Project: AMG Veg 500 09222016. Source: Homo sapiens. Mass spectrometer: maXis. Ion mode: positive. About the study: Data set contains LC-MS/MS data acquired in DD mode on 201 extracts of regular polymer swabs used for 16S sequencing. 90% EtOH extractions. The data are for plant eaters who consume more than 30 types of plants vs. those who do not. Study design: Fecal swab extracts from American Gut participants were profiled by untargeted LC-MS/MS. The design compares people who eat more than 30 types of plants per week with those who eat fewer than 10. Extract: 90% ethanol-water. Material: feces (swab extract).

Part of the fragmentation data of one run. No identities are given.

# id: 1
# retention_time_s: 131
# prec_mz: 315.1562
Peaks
- 89.059/134
- 120.078/75
- 121.089/61
- 133.086/99
- 134.093/48
- 137.022/58
- 144.077/47
- 155.923/46
- 163.027/83
- 166.096/63
- 172.091/48
- 177.056/48
- 181.046/52
- 188.103/65
- 207.059/104
- 225.063/69
- 235.137/51
- 249.127/61
- 251.077/99
- 277.089/52
- 293.139/49
- 315.157/999
//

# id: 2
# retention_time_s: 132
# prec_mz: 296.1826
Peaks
- 75.034/115
- 80.057/258
- 88.043/91
- 89.059/999
- 102.069/215
- 107.068/167
- 115.062/57
- 131.066/91
- 133.063/76
- 133.086/559
- 134.087/60
- 138.050/108
- 149.096/65
- 153.108/110
- 177.111/131
- 182.002/79
- 183.076/79
- 219.078/93
- 223.108/103
- 225.064/84
- 252.159/74
- 294.221/72
//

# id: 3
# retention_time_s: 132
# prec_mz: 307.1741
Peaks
- 80.054/131
- 89.060/999
- 90.061/125
- 107.072/105
- 133.085/398
- 138.092/183
- 144.075/529
- 153.128/134
- 164.075/212
- 166.092/180
- 177.113/160
- 177.973/116
- 188.102/125
- 189.085/119
- 203.950/107
- 221.131/154
- 239.153/128
- 274.730/189
- 280.166/110
- 286.935/139
- 291.173/154
- 305.156/116
//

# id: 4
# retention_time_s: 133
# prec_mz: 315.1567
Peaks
- 87.043/55
- 89.059/55
- 120.080/30
- 133.092/43
- 144.074/50
- 145.016/40
- 146.028/25
- 161.013/27
- 163.029/69
- 177.112/42
- 181.036/74
- 196.087/30
- 207.054/74
- 233.072/64
- 251.079/54
- 252.083/36
- 271.135/29
- 277.102/37
- 283.176/27
- 293.146/27
- 296.915/26
- 315.157/999
//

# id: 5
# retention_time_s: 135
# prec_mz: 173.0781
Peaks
- 84.960/66
- 118.908/89
- 128.951/56
- 133.969/50
- 148.973/127
- 149.940/56
- 149.959/46
- 150.012/179
- 167.951/46
- 173.079/999
//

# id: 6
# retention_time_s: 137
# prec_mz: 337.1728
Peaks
- 89.059/223
- 119.006/101
- 133.084/128
- 141.070/137
- 144.077/241
- 145.019/135
- 155.102/95
- 204.073/137
- 207.059/119
- 210.129/88
- 225.061/99
- 228.054/82
- 229.156/80
- 231.989/79
- 251.079/155
- 277.097/93
- 283.106/84
- 283.175/135
- 287.123/90
- 316.030/80
- 335.111/86
- 337.169/999
//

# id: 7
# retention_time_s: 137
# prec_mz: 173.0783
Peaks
- 84.960/80
- 99.045/53
- 102.974/111
- 108.916/109
- 125.960/59
- 128.065/50
- 130.965/67
- 149.941/111
- 150.019/151
- 167.940/74
- 173.077/999
//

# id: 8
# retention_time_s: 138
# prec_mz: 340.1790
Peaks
- 80.052/20
- 87.044/22
- 89.060/83
- 102.068/38
- 133.084/50
- 142.038/15
- 144.079/27
- 166.094/16
- 171.052/18
- 176.068/20
- 177.110/23
- 184.102/22
- 211.053/20
- 227.075/15
- 233.062/21
- 251.037/20
- 268.054/16
- 283.173/21
- 286.190/15
- 338.174/26
- 338.664/28
- 340.179/999
//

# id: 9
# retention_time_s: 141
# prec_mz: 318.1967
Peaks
- 80.055/216
- 87.043/122
- 89.059/999
- 90.065/121
- 91.071/31
- 102.068/356
- 107.071/78
- 107.142/30
- 111.073/69
- 124.082/264
- 131.067/43
- 133.085/720
- 134.088/29
- 146.094/129
- 155.096/88
- 177.113/263
- 196.101/45
- 221.137/44
- 239.155/39
- 240.157/29
- 283.192/48
- 316.145/39
//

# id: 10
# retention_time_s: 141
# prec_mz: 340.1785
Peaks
- 80.053/10
- 89.060/164
- 90.063/20
- 102.068/24
- 124.081/18
- 127.096/11
- 130.066/19
- 133.086/128
- 155.102/18
- 166.091/14
- 177.112/39
- 182.076/11
- 221.135/11
- 223.085/10
- 262.864/12
- 283.169/12
- 296.068/11
- 337.673/17
- 338.117/11
- 338.167/45
- 338.670/15
- 340.179/999
//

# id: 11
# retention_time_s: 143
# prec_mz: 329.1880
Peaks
- 89.059/999
- 90.064/209
- 122.073/195
- 124.081/230
- 130.087/169
- 133.087/282
- 144.081/604
- 146.056/200
- 164.045/174
- 166.087/156
- 177.117/256
- 178.115/174
- 183.121/187
- 185.072/156
- 188.102/339
- 210.149/165
- 228.100/291
- 262.143/191
- 283.110/217
- 310.204/417
- 327.186/287
- 327.213/252
//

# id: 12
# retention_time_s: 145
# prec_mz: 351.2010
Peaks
- 80.052/83
- 87.045/139
- 89.060/999
- 109.103/60
- 133.085/823
- 134.088/92
- 144.077/423
- 155.097/139
- 166.089/207
- 175.095/87
- 177.112/498
- 178.117/89
- 188.103/147
- 189.112/59
- 209.147/61
- 221.139/207
- 243.111/61
- 250.150/119
- 283.173/99
- 287.142/57
- 349.120/68
- 349.177/139
//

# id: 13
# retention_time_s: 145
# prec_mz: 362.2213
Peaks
- 80.054/266
- 87.045/111
- 89.059/999
- 102.067/227
- 107.071/61
- 111.072/107
- 117.090/35
- 124.020/28
- 124.081/307
- 129.089/48
- 133.086/732
- 146.096/39
- 155.100/50
- 166.090/29
- 175.099/29
- 177.112/158
- 205.096/34
- 211.083/30
- 243.138/36
- 273.120/28
- 360.152/36
- 360.190/35
//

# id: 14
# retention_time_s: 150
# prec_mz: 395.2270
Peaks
- 80.054/104
- 87.042/73
- 89.059/999
- 93.070/126
- 120.079/168
- 130.068/72
- 133.085/390
- 144.077/156
- 146.090/167
- 155.099/79
- 164.106/112
- 166.095/138
- 175.090/85
- 177.111/121
- 186.055/83
- 188.026/87
- 190.117/68
- 216.069/79
- 221.137/175
- 284.179/75
- 362.156/96
- 393.213/174
//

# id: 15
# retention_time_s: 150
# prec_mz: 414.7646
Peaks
- 80.054/133
- 87.043/175
- 89.059/999
- 102.067/229
- 124.081/96
- 131.068/145
- 133.086/449
- 134.089/70
- 153.056/70
- 155.097/221
- 161.014/70
- 164.106/215
- 175.075/81
- 177.111/436
- 188.099/92
- 199.132/78
- 221.134/85
- 235.119/89
- 407.184/72
- 412.254/67
- 413.210/96
- 413.245/88
//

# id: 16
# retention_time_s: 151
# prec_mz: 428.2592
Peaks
- 80.054/175
- 87.042/105
- 89.059/888
- 102.068/133
- 119.090/66
- 124.080/205
- 133.086/999
- 134.091/98
- 144.074/63
- 146.093/190
- 151.102/63
- 155.098/193
- 164.110/74
- 166.090/116
- 175.096/93
- 177.114/211
- 188.103/144
- 199.125/134
- 283.178/67
- 409.217/93
- 426.179/100
- 426.203/88
//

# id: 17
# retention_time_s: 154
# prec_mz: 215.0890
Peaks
- 82.014/66
- 100.078/68
- 120.090/90
- 126.088/142
- 127.004/82
- 168.077/49
- 168.141/68
- 169.083/107
- 186.095/104
- 198.184/559
- 206.938/57
- 215.089/999
//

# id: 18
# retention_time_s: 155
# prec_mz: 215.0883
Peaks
- 95.048/76
- 96.043/56
- 107.084/103
- 131.015/74
- 131.087/51
- 154.072/87
- 154.165/36
- 160.118/67
- 168.905/51
- 177.068/92
- 191.073/67
- 197.152/49
- 198.023/85
- 198.189/277
- 200.070/76
- 215.089/999
//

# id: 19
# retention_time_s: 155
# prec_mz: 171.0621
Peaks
- 121.039/113
- 124.999/81
- 130.008/72
- 148.019/85
- 153.124/66
- 165.982/97
- 171.061/999
//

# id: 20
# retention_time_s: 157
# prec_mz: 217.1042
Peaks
- 89.077/84
- 98.973/43
- 100.027/50
- 100.078/71
- 119.048/48
- 128.062/45
- 128.105/62
- 156.179/93
- 171.063/67
- 173.984/64
- 184.129/69
- 198.077/69
- 198.187/105
- 199.189/71
- 200.216/46
- 205.048/95
- 217.104/999
//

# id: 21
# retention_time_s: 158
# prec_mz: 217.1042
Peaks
- 85.066/25
- 86.057/33
- 86.099/25
- 121.024/33
- 126.089/29
- 140.039/41
- 147.116/30
- 156.177/116
- 171.115/25
- 180.147/35
- 181.061/22
- 181.120/24
- 198.182/26
- 199.010/31
- 199.196/31
- 214.090/64
- 217.104/999
//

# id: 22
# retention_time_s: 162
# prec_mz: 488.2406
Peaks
- 89.059/153
- 111.075/46
- 124.080/70
- 126.093/45
- 133.085/107
- 138.092/66
- 166.051/59
- 180.098/72
- 181.104/51
- 213.104/61
- 232.132/48
- 266.117/53
- 285.126/79
- 317.155/72
- 345.144/999
- 346.145/170
- 349.137/97
- 361.143/50
- 470.234/51
- 485.223/48
- 486.318/52
- 488.239/232
//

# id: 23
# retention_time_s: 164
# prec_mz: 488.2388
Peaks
- 162.089/44
- 166.049/40
- 180.102/48
- 199.123/66
- 213.101/84
- 213.138/42
- 225.098/48
- 239.119/42
- 266.116/53
- 267.110/42
- 273.126/46
- 285.122/57
- 286.127/49
- 317.148/55
- 345.145/999
- 346.146/249
- 347.146/42
- 349.139/54
- 452.220/45
- 470.237/94
- 486.256/53
- 488.242/246
//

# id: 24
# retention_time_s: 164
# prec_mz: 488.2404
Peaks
- 138.056/37
- 157.098/33
- 180.101/42
- 183.090/46
- 185.106/37
- 197.107/46
- 199.122/60
- 213.104/76
- 213.141/36
- 239.118/56
- 265.132/32
- 271.110/38
- 273.124/52
- 285.123/109
- 327.137/36
- 333.143/52
- 345.144/999
- 346.151/123
- 347.134/38
- 349.142/42
- 361.141/37
- 470.229/86
//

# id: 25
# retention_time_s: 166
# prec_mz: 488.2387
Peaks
- 81.071/57
- 138.089/99
- 185.108/58
- 199.123/80
- 213.101/69
- 214.105/73
- 216.135/70
- 273.122/86
- 286.133/60
- 317.147/74
- 318.158/61
- 327.131/62
- 333.138/79
- 345.145/999
- 346.140/147
- 349.138/62
- 470.236/190
- 485.200/97
- 485.278/62
- 486.220/79
- 486.269/128
- 488.243/240
//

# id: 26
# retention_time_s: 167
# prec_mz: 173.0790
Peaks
- 122.019/190
- 123.081/108
- 131.081/136
- 146.995/51
- 148.977/105
- 149.940/159
- 150.011/164
- 159.067/99
- 173.077/999
//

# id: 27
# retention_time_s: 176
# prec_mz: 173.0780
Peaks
- 111.076/88
- 117.071/205
- 122.021/106
- 129.066/72
- 143.048/70
- 149.941/116
- 150.016/65
- 155.970/72
- 173.080/999
//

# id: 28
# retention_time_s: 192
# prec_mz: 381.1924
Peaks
- 81.071/55
- 83.048/34
- 93.070/172
- 121.104/48
- 131.082/33
- 141.119/33
- 143.111/71
- 179.137/46
- 195.101/32
- 202.214/42
- 211.142/40
- 223.100/31
- 278.979/37
- 303.226/34
- 317.180/35
- 321.123/48
- 321.167/214
- 323.150/76
- 361.279/45
- 371.743/34
- 379.171/70
- 381.195/999
//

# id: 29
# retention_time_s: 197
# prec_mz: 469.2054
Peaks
- 81.070/42
- 91.053/64
- 100.081/40
- 105.069/86
- 121.064/40
- 131.088/46
- 143.081/38
- 147.116/176
- 149.130/42
- 165.129/45
- 187.150/42
- 229.124/37
- 347.184/57
- 349.158/40
- 407.201/205
- 408.207/48
- 409.185/187
- 410.188/69
- 454.334/87
- 467.227/999
- 467.296/71
- 469.206/991
//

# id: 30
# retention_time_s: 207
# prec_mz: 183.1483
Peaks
- 85.066/172
- 97.969/192
- 98.971/62
- 103.052/78
- 113.963/104
- 115.978/104
- 123.120/146
- 131.977/114
- 155.085/81
- 155.983/117
- 156.140/999
- 157.139/208
- 159.970/234
- 160.966/107
- 180.074/117
- 183.152/260
//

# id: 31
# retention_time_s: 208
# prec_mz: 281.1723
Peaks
- 81.031/73
- 87.044/46
- 89.060/58
- 121.099/48
- 131.090/69
- 133.103/108
- 135.115/50
- 151.151/58
- 165.124/48
- 197.191/48
- 227.142/38
- 233.942/60
- 234.130/92
- 236.135/79
- 238.197/79
- 239.151/73
- 251.791/38
- 254.211/67
- 263.164/129
- 263.203/65
- 279.141/83
- 281.171/999
//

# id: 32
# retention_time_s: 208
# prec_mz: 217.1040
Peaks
- 160.079/219
- 198.010/47
- 217.105/999
//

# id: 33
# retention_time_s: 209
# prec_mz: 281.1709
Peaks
- 85.066/68
- 95.042/56
- 109.101/92
- 112.080/52
- 149.023/115
- 154.069/43
- 166.999/50
- 179.103/50
- 196.170/50
- 219.169/43
- 224.103/52
- 232.994/58
- 263.157/101
- 281.173/999
//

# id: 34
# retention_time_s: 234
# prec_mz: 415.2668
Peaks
- 119.085/9
- 161.133/6
- 271.206/11
- 396.326/7
- 415.266/999
//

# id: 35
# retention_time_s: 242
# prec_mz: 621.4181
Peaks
- 107.087/10
- 118.084/10
- 119.088/8
- 123.118/16
- 125.094/10
- 134.092/8
- 166.084/8
- 248.204/8
- 297.241/18
- 301.218/12
- 302.225/18
- 311.228/11
- 361.238/16
- 383.233/10
- 437.259/8
- 443.243/13
- 503.263/12
- 617.849/19
- 618.392/14
- 619.346/12
- 619.446/9
- 621.419/999
//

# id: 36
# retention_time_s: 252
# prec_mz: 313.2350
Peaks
- 86.091/14
- 95.086/15
- 102.050/11
- 112.077/168
- 115.054/52
- 116.058/11
- 131.049/68
- 135.043/27
- 141.070/247
- 141.126/11
- 142.073/60
- 152.996/11
- 155.061/12
- 164.108/13
- 169.064/192
- 187.077/15
- 197.017/14
- 197.059/68
- 199.075/38
- 227.069/203
- 228.071/27
- 313.236/999
//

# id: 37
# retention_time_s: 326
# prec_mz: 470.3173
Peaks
- 81.071/22
- 83.085/53
- 85.101/42
- 89.060/128
- 95.087/42
- 109.100/32
- 123.118/26
- 133.086/92
- 177.110/48
- 239.236/67
- 283.263/999
- 284.267/196
- 285.264/29
- 377.214/30
//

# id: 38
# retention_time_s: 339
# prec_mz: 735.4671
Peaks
- 89.060/22
- 171.138/293
- 172.140/20
- 199.169/260
- 283.263/52
- 451.216/64
- 675.463/76
- 676.463/26
- 733.472/999
- 735.467/639
//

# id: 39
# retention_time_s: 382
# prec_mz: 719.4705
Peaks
- 171.139/108
- 227.200/94
- 717.395/24
- 717.476/999
- 719.473/681
//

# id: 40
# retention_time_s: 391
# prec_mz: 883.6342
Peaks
- 171.138/28
- 199.169/957
- 200.173/113
- 227.200/999
- 228.204/124
- 243.192/21
- 255.231/30
- 331.248/27
//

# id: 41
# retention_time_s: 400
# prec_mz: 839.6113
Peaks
- 171.138/999
- 172.141/98
- 199.169/55
- 227.201/45
- 255.232/957
- 256.235/159
- 387.309/25
- 837.680/41
//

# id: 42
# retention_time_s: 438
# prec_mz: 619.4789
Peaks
- 171.138/962
- 172.141/95
- 199.169/473
- 200.171/49
- 227.200/465
- 228.204/49
- 255.232/999
- 256.236/135
//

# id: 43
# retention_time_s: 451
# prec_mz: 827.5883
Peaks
- 89.060/12
- 95.084/14
- 108.085/9
- 171.138/86
- 172.141/35
- 175.133/29
- 181.804/8
- 227.204/38
- 283.260/20
- 309.280/29
- 310.280/55
- 311.295/55
- 312.291/9
- 339.327/9
- 349.291/11
- 354.251/11
- 393.382/11
- 525.467/9
- 823.635/45
- 824.639/29
- 825.653/9
- 827.587/999
//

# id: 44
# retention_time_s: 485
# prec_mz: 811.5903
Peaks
- 109.103/7
- 171.138/13
- 199.169/75
- 200.175/17
- 227.202/6
- 309.279/44
- 310.282/42
- 311.291/21
- 529.336/6
- 639.435/5
- 807.650/18
- 808.648/64
- 809.580/6
- 809.656/33
- 811.590/999
//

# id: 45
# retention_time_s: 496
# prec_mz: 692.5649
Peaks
- 187.146/21
- 215.178/23
- 227.201/999
- 228.204/123
- 255.232/801
- 256.235/119
- 257.236/22
- 283.266/33
- 321.254/23
- 339.265/35
- 414.300/196
- 692.569/254
//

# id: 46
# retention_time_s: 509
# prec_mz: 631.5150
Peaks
- 171.137/35
- 199.169/286
- 227.201/983
- 228.204/172
- 255.231/999
- 256.235/111
- 283.263/317
- 284.264/63
- 311.295/55
//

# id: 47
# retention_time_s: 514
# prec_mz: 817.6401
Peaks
- 227.200/999
- 228.203/138
- 309.279/846
- 310.283/156
- 813.605/229
- 814.611/253
- 815.612/72
//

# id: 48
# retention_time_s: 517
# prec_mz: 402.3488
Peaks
- 79.054/19
- 81.068/12
- 97.101/13
- 107.047/13
- 108.056/19
- 109.064/19
- 121.065/34
- 123.044/16
- 124.055/12
- 136.051/120
- 137.059/428
- 138.066/143
- 149.058/18
- 150.067/39
- 151.076/12
- 162.068/13
- 163.075/43
- 177.091/234
- 178.094/22
- 191.107/15
- 192.109/13
- 402.349/999
//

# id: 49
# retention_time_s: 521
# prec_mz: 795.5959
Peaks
- 227.201/41
- 228.204/19
- 309.279/26
- 310.283/19
- 311.287/6
- 595.421/5
- 791.642/14
- 792.650/20
- 793.655/61
- 795.597/999
//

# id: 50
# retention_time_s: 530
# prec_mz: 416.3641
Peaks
- 122.073/49
- 123.080/44
- 137.059/26
- 149.094/20
- 150.067/144
- 151.075/895
- 152.081/117
- 163.112/25
- 164.084/22
- 165.090/20
- 177.091/34
- 189.090/46
- 191.107/133
- 192.111/24
- 205.123/21
- 416.365/999
//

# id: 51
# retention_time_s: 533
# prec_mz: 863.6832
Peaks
- 227.200/999
- 228.204/133
- 255.231/268
- 256.236/27
- 283.262/238
- 284.267/37
- 311.294/964
- 312.298/167
//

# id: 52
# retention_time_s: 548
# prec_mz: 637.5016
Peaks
- 145.099/12
- 201.163/14
- 215.175/15
- 227.200/44
- 228.208/14
- 247.168/15
- 250.254/15
- 252.270/16
- 261.182/20
- 264.271/73
- 265.278/13
- 281.244/16
- 282.278/24
- 283.263/34
- 309.274/25
- 311.294/16
- 357.280/108
- 358.281/21
- 622.609/17
- 634.580/32
- 635.571/14
- 637.502/999
//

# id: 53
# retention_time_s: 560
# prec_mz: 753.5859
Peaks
- 81.072/16
- 88.076/15
- 138.136/15
- 149.131/13
- 185.138/13
- 187.817/10
- 228.200/12
- 241.194/11
- 255.045/10
- 255.232/71
- 309.277/19
- 312.280/10
- 351.194/13
- 407.294/10
- 505.195/11
- 513.538/10
- 709.383/43
- 710.379/22
- 711.382/27
- 751.484/15
- 751.605/14
- 753.586/999
//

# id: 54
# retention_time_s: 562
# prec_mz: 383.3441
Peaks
- 145.092/44
- 147.105/39
- 170.048/46
- 171.095/125
- 173.104/77
- 174.113/52
- 186.117/69
- 187.123/602
- 188.123/42
- 198.104/20
- 199.123/98
- 200.133/70
- 214.141/33
- 227.154/90
- 254.321/27
- 325.287/18
- 368.317/81
- 381.341/34
- 383.345/999
//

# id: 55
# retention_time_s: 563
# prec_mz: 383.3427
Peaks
- 121.066/32
- 130.064/29
- 135.974/34
- 145.093/60
- 155.062/24
- 157.073/30
- 159.092/35
- 171.094/88
- 172.096/37
- 173.111/74
- 186.115/124
- 187.123/684
- 188.120/97
- 199.094/44
- 199.124/214
- 200.132/22
- 204.084/27
- 213.139/50
- 355.308/35
- 368.320/25
- 383.344/999
//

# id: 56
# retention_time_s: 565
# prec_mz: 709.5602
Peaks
- 145.065/5
- 197.134/6
- 212.237/6
- 245.152/8
- 284.258/9
- 307.237/5
- 309.271/9
- 311.300/6
- 327.088/6
- 439.195/7
- 458.403/6
- 495.263/5
- 517.066/6
- 663.434/13
- 670.587/6
- 688.716/6
- 707.154/5
- 707.437/6
- 707.500/7
- 709.558/999
//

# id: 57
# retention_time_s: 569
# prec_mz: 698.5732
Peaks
- 76.040/45
- 95.085/29
- 135.117/56
- 149.133/30
- 161.134/30
- 173.135/21
- 187.149/23
- 189.162/23
- 215.179/22
- 227.177/34
- 323.273/102
- 341.286/185
- 342.285/25
- 416.316/999
- 417.318/247
- 418.321/32
- 695.546/36
//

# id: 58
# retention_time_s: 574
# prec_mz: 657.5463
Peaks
- 93.070/54
- 107.086/50
- 119.086/118
- 125.097/58
- 135.077/41
- 145.100/178
- 147.118/62
- 149.130/55
- 185.102/64
- 215.180/155
- 227.146/45
- 245.155/113
- 285.276/48
- 309.255/486
- 310.259/164
- 337.251/208
- 338.252/53
- 339.261/54
- 355.263/999
- 356.268/260
- 639.533/48
- 640.552/47
//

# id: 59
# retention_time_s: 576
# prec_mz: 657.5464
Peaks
- 81.068/34
- 95.086/56
- 121.097/29
- 133.100/33
- 143.083/30
- 145.100/73
- 163.148/41
- 199.148/78
- 200.147/41
- 227.141/52
- 245.151/79
- 259.177/30
- 285.281/53
- 309.258/380
- 310.262/92
- 319.242/42
- 337.255/239
- 338.258/53
- 355.264/999
- 356.266/311
- 373.273/87
- 639.542/58
//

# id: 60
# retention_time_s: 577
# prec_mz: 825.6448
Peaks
- 283.265/27
- 569.410/9
- 781.143/5
- 821.687/10
- 822.695/5
- 825.643/999
//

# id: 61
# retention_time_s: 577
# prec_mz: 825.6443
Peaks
- 283.263/22
- 284.271/15
- 570.421/6
- 821.689/15
- 822.699/10
- 825.642/999
//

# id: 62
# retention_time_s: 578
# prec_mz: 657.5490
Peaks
- 81.068/89
- 121.099/103
- 133.098/79
- 145.100/230
- 149.131/95
- 155.084/67
- 173.132/118
- 199.145/74
- 201.162/71
- 213.161/129
- 215.184/77
- 227.143/78
- 245.155/140
- 309.258/255
- 310.259/94
- 337.254/308
- 338.262/95
- 355.264/999
- 356.264/239
- 357.279/72
- 373.277/97
- 639.539/99
//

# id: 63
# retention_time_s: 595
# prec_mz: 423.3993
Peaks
- 95.084/114
- 97.103/214
- 105.068/99
- 107.087/105
- 109.097/199
- 123.114/102
- 132.091/99
- 135.118/114
- 136.131/102
- 147.117/162
- 149.133/238
- 150.135/187
- 151.151/102
- 163.142/120
- 175.139/187
- 185.138/117
- 203.177/244
- 205.197/169
- 215.180/202
- 243.209/129
- 299.274/105
- 423.404/999
//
